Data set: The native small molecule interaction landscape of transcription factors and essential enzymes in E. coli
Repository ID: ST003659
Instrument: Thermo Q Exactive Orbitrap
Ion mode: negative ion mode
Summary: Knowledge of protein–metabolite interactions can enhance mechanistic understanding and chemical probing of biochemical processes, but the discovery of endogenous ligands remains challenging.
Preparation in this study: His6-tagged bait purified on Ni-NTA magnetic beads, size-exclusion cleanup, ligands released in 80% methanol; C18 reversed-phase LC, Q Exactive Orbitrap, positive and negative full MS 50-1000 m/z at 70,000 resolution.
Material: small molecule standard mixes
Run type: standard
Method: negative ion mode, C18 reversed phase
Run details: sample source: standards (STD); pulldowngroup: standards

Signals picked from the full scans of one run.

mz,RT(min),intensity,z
190.918,1.42,1.6e4,-
264.899,1.42,9.7e3,-
468.791,1.42,7.5e3,-
454.827,1.42,6.3e3,-
240.903,1.44,8.1e3,-
419.896,1.44,7.3e3,-
360.837,1.46,9.3e3,-
486.782,1.46,8.9e3,-
436.853,1.46,7.6e3,-
269.884,1.46,7.1e3,-
200.936,1.48,8.2e3,-
365.902,1.48,7.0e3,-
442.841,1.48,7.0e3,-
269.049,1.50,1.3e4,-
156.943,1.50,1.2e4,-
388.832,1.50,9.9e3,-
271.065,1.52,2.9e4,-
173.957,1.52,2.3e4,-
266.090,1.52,1.4e4,-
430.825,1.52,1.3e4,-
276.884,1.52,9.7e3,-
208.949,1.52,7.7e3,-
235.948,1.52,7.1e3,-
224.927,1.53,1.5e4,-
460.819,1.53,1.4e4,-
402.850,1.53,8.3e3,-
211.061,1.53,8.0e3,-
426.832,1.53,7.2e3,-
269.894,1.53,7.0e3,-
488.812,1.53,6.5e3,-
283.065,1.53,6.3e3,-
171.065,1.53,6.0e3,-
506.840,1.55,7.0e3,-
558.750,1.57,6.5e3,-
580.773,1.59,7.5e3,-
404.846,1.59,7.5e3,-
462.797,1.59,6.2e3,-
244.944,1.59,6.1e3,-
518.842,1.59,6.0e3,-
241.083,1.61,8.7e3,-
386.835,1.63,2.4e4,-
304.880,1.65,1.3e4,-
478.793,1.65,1.1e4,-
254.918,1.65,8.4e3,-
414.902,1.65,7.4e3,-
368.914,1.65,7.3e3,-
454.811,1.66,1.1e4,-
194.947,1.66,7.1e3,-
339.887,1.66,6.4e3,-
418.808,1.68,1.1e4,-
442.809,1.68,9.0e3,-
179.034,1.68,8.8e3,-
194.922,1.68,7.6e3,-
400.885,1.68,6.9e3,-
164.939,1.70,6.5e4,-
198.954,1.70,1.6e4,-
360.872,1.70,1.5e4,-
280.912,1.70,1.4e4,-
476.797,1.70,1.1e4,-
412.816,1.70,1.1e4,-
398.836,1.70,8.0e3,-
284.268,1.70,7.7e3,-
154.946,1.72,8.8e4,-
342.917,1.72,8.7e3,-
213.015,1.72,8.6e3,-
566.759,1.72,8.3e3,-
201.022,1.72,8.0e3,-
222.930,1.74,3.7e4,-
268.898,1.74,1.3e4,-
191.107,1.74,8.2e3,-
458.841,1.74,7.3e3,-
257.103,1.74,6.9e3,-
336.038,1.76,1.4e4,-
426.832,1.76,1.1e4,-
283.065,1.77,1.1e4,-
360.837,1.77,9.0e3,-
548.819,1.77,8.4e3,-
361.033,1.79,4.6e4,-
230.948,1.79,1.3e4,-
271.119,1.79,1.1e4,-
417.864,1.79,1.0e4,-
287.002,1.79,9.3e3,-
193.951,1.79,7.9e3,-
363.029,1.81,1.4e4,-
167.070,1.81,1.1e4,-
438.798,1.81,8.9e3,-
233.071,1.81,7.7e3,-
306.950,1.81,7.5e3,-
462.816,1.83,1.2e4,-
226.902,1.83,1.1e4,-
217.108,1.83,1.0e4,-
240.917,1.83,1.0e4,-
488.812,1.83,1.0e4,-
200.936,1.83,8.9e3,-
362.922,1.83,8.0e3,-
392.828,1.83,7.9e3,-
224.906,1.85,5.9e4,-
296.893,1.85,2.8e4,-
210.924,1.85,2.4e4,-
314.922,1.85,1.2e4,-
386.853,1.85,1.0e4,-
468.792,1.85,8.8e3,-
172.993,1.85,8.2e3,-
434.838,1.85,7.9e3,-
285.080,1.87,1.0e5,-
252.901,1.87,6.9e4,-
205.952,1.87,3.3e4,-
298.943,1.87,2.7e4,-
302.884,1.87,1.9e4,-
173.104,1.87,1.6e4,-
410.838,1.87,1.0e4,-
337.907,1.87,1.0e4,-
180.949,1.87,1.0e4,-
283.892,1.87,9.5e3,-
227.092,1.87,9.2e3,-
446.822,1.87,7.8e3,-
357.036,1.87,7.7e3,-
436.800,1.89,1.3e4,-
199.133,1.89,9.0e3,-
506.841,1.89,8.2e3,-
426.815,1.90,1.2e4,-
194.948,1.90,8.8e3,-
576.833,1.92,9.5e3,-
257.910,1.92,8.5e3,-
410.821,1.92,8.3e3,-
402.849,1.92,8.0e3,-
236.992,1.94,1.2e4,-
446.803,1.94,1.1e4,-
486.783,1.94,1.1e4,-
365.903,1.94,9.1e3,-
365.107,1.96,1.0e5,-
334.945,1.96,8.1e3,-
401.084,1.98,3.3e4,-
414.868,1.98,1.1e4,-
494.806,1.98,8.9e3,-
390.866,1.98,8.3e3,-
449.819,1.98,7.5e3,-
456.810,2.00,1.1e4,-
404.827,2.00,1.0e4,-
346.909,2.00,9.5e3,-
510.768,2.00,9.4e3,-
438.815,2.00,9.1e3,-
207.953,2.02,9.6e3,-
288.902,2.03,1.0e4,-
264.935,2.03,8.1e3,-
250.961,2.03,7.9e3,-
212.937,2.05,2.2e4,-
418.808,2.05,1.3e4,-
446.803,2.05,9.5e3,-
482.823,2.05,9.2e3,-
352.936,2.05,9.1e3,-
568.756,2.05,8.5e3,-
286.084,2.07,1.4e4,-
580.774,2.07,1.2e4,-
468.791,2.07,1.1e4,-
464.831,2.07,1.0e4,-
298.875,2.09,1.8e4,-
239.957,2.09,1.1e4,-
470.788,2.09,1.1e4,-
162.954,2.09,1.0e4,-
411.855,2.09,9.9e3,-
358.857,2.09,9.1e3,-
191.972,2.11,8.5e3,-
328.865,2.13,1.8e4,-
332.875,2.13,1.1e4,-
197.027,2.13,1.0e4,-
263.911,2.13,9.7e3,-
488.813,2.13,8.6e3,-
480.862,2.15,1.1e4,-
210.904,2.16,2.4e4,-
194.926,2.16,1.6e4,-
176.951,2.16,9.1e3,-
236.906,2.16,8.0e3,-
540.761,2.18,1.4e4,-
214.909,2.18,1.0e4,-
426.832,2.18,9.6e3,-
535.805,2.18,8.0e3,-
372.875,2.20,1.1e4,-
458.821,2.20,1.0e4,-
254.918,2.20,9.8e3,-
176.956,2.22,1.1e5,-
266.902,2.22,2.7e4,-
254.897,2.22,1.6e4,-
286.906,2.22,1.5e4,-
342.863,2.22,1.4e4,-
370.876,2.22,1.3e4,-
432.822,2.22,1.3e4,-
454.828,2.22,1.2e4,-
162.977,2.24,3.4e4,-
236.945,2.24,2.6e4,-
173.081,2.24,1.7e4,-
194.922,2.24,1.1e4,-
422.821,2.24,9.8e3,-
510.769,2.24,9.0e3,-
228.915,2.26,2.8e4,-
239.958,2.26,1.1e4,-
289.072,2.26,9.5e3,-
168.948,2.27,4.7e4,-
358.893,2.27,1.6e4,-
496.787,2.27,1.4e4,-
229.108,2.27,1.1e4,-
442.843,2.27,9.1e3,-
392.828,2.27,8.6e3,-
236.096,2.29,7.7e4,-
238.907,2.29,1.4e4,-
466.828,2.29,1.1e4,-
488.172,2.31,5.3e4,-
446.230,2.31,3.1e4,-
480.809,2.31,1.8e4,-
466.795,2.31,1.3e4,-
440.811,2.31,1.1e4,-
285.134,2.31,9.5e3,-
250.925,2.33,4.4e4,-
460.177,2.33,4.0e4,-
472.194,2.33,3.6e4,1
310.893,2.33,3.4e4,-
192.951,2.33,2.7e4,-
330.879,2.33,1.5e4,-
444.199,2.33,1.4e4,-
410.822,2.33,1.1e4,-
280.918,2.35,4.8e4,-
430.825,2.35,1.2e4,-
266.938,2.37,1.5e4,-
314.886,2.37,1.3e4,-
489.175,2.37,1.3e4,-
317.161,2.37,1.3e4,-
155.946,2.37,1.0e4,-
357.138,2.37,9.1e3,-
312.889,2.40,3.3e4,-
395.847,2.40,1.1e4,-
178.954,2.42,7.3e4,-
260.922,2.42,1.0e4,-
188.973,2.44,2.5e4,-
524.783,2.44,2.2e4,-
348.883,2.44,1.2e4,-
326.869,2.46,3.9e4,-
250.961,2.46,1.5e4,-
432.823,2.46,1.3e4,-
422.822,2.46,1.2e4,-
237.924,2.46,1.1e4,-
278.920,2.48,1.2e5,-
252.922,2.48,2.3e4,-
538.764,2.48,2.0e4,-
271.119,2.48,2.0e4,-
218.913,2.48,1.9e4,-
380.863,2.48,1.8e4,-
380.844,2.48,1.4e4,-
442.842,2.48,1.2e4,-
182.905,2.48,1.2e4,-
379.886,2.48,1.0e4,-
214.909,2.48,9.6e3,-
328.902,2.50,1.3e4,-
440.865,2.52,1.6e4,-
486.782,2.52,1.3e4,-
222.918,2.52,1.3e4,-
374.889,2.52,1.2e4,-
236.906,2.52,1.0e4,-
370.858,2.53,2.8e4,-
186.914,2.53,1.3e4,-
540.760,2.53,1.3e4,-
411.856,2.53,1.2e4,-
221.932,2.53,1.2e4,-
167.034,2.53,1.1e4,-
294.897,2.55,7.1e4,-
183.102,2.55,2.6e4,-
396.840,2.55,2.5e4,-
194.930,2.55,2.2e4,-
269.045,2.55,1.4e4,-
480.862,2.55,1.2e4,-
233.071,2.55,1.0e4,-
372.856,2.57,1.9e4,-
323.910,2.57,1.2e4,-
420.823,2.59,1.6e4,-
225.113,2.61,1.5e4,-
440.811,2.61,1.2e4,-
208.928,2.63,4.7e4,-
300.099,2.63,3.1e4,-
371.153,2.63,2.0e4,-
608.769,2.63,1.4e4,-
213.113,2.63,1.0e4,-
236.923,2.64,7.2e4,-
264.941,2.64,5.2e4,-
279.921,2.64,2.2e4,-
339.887,2.64,1.7e4,-
438.816,2.64,1.6e4,-
358.912,2.64,1.5e4,-
430.846,2.64,1.4e4,-
346.856,2.64,1.4e4,-
284.268,2.64,1.3e4,-
282.913,2.66,2.1e4,-
370.876,2.66,1.7e4,-
458.842,2.66,1.5e4,-
370.891,2.66,1.4e4,-
319.087,2.68,5.0e4,-
394.844,2.68,4.3e4,-
426.832,2.68,1.6e4,-
422.891,2.68,1.5e4,-
427.849,2.68,1.4e4,-
246.908,2.70,2.9e4,-
283.929,2.70,2.5e4,-
344.893,2.70,1.8e4,-
254.934,2.70,1.5e4,-
305.954,2.70,1.5e4,-
340.068,2.70,1.3e4,-
482.824,2.72,1.4e4,-
356.860,2.74,2.0e4,-
502.864,2.74,1.7e4,-
407.862,2.74,1.6e4,-
333.949,2.74,1.5e4,-
273.134,2.75,2.6e4,-
498.783,2.75,2.0e4,-
508.840,2.75,1.4e4,-
182.963,2.77,7.3e4,-
368.062,2.77,2.4e4,-
150.953,2.77,1.9e4,-
241.217,2.77,1.7e4,-
534.857,2.77,1.7e4,-
407.880,2.81,2.0e4,-
400.869,2.81,2.0e4,-
408.839,2.81,1.8e4,-
362.888,2.81,1.6e4,-
362.921,2.81,1.3e4,-
287.056,2.82,9.8e4,-
222.925,2.82,6.8e4,-
271.061,2.82,5.4e4,-
224.921,2.82,2.5e4,-
259.119,2.82,1.6e4,-
225.113,2.82,1.6e4,-
182.988,2.84,7.0e4,-
256.910,2.84,6.9e4,-
314.901,2.84,2.5e4,-
464.831,2.84,1.8e4,-
540.829,2.84,1.8e4,-
159.981,2.84,1.7e4,-
333.155,2.86,3.2e4,-
208.945,2.86,2.5e4,-
388.868,2.86,2.4e4,-
250.913,2.86,1.9e4,-
183.011,2.88,4.6e4,-
456.842,2.88,3.1e4,-
378.866,2.88,3.0e4,-
492.828,2.88,2.8e4,-
580.772,2.88,2.6e4,-
234.935,2.88,2.2e4,-
324.888,2.89,6.2e4,-
314.115,2.89,5.4e4,-
414.831,2.89,3.6e4,-
508.805,2.89,3.0e4,-
181.966,2.89,3.0e4,-
526.779,2.89,2.9e4,-
552.779,2.89,2.5e4,-
360.942,2.89,2.3e4,-
315.145,2.89,2.2e4,-
510.819,2.89,2.0e4,-
171.138,2.89,1.7e4,-
199.133,2.89,1.6e4,-
334.081,2.91,6.7e4,-
245.082,2.91,5.8e4,-
506.841,2.91,2.8e4,-
185.154,2.91,2.5e4,-
412.870,2.91,2.2e4,-
229.144,2.91,2.1e4,-
538.816,2.91,2.1e4,-
398.854,2.91,2.0e4,-
432.840,2.91,1.9e4,-
255.066,2.93,1.2e5,-
229.050,2.93,3.2e4,-
403.918,2.93,2.6e4,-
278.934,2.93,2.0e4,-
579.172,2.94,6.8e4,-
238.921,2.94,4.8e4,-
341.143,2.94,4.0e4,-
224.984,2.94,3.7e4,-
250.948,2.94,3.0e4,-
342.896,2.94,2.8e4,-
522.839,2.94,2.6e4,-
258.943,2.94,2.4e4,-
606.826,2.94,2.1e4,-
510.854,2.94,1.7e4,-
354.864,2.96,9.2e4,-
487.305,2.96,7.6e4,-
424.836,2.96,5.9e4,-
207.066,2.96,5.0e4,-
166.935,2.96,5.0e4,-
522.785,2.96,4.1e4,-
477.814,2.96,2.8e4,-
379.885,2.96,2.3e4,-
268.949,2.96,2.2e4,-
680.738,2.96,2.1e4,-
440.864,2.96,2.0e4,-
472.820,2.96,1.9e4,-
518.825,2.98,2.9e4,-
424.854,2.98,2.2e4,-
332.894,2.98,2.2e4,-
199.097,2.98,2.1e4,-
365.904,2.98,2.1e4,-
400.852,2.98,2.0e4,-
156.051,3.00,7.2e4,-
195.029,3.00,4.6e4,-
484.900,3.00,4.1e4,-
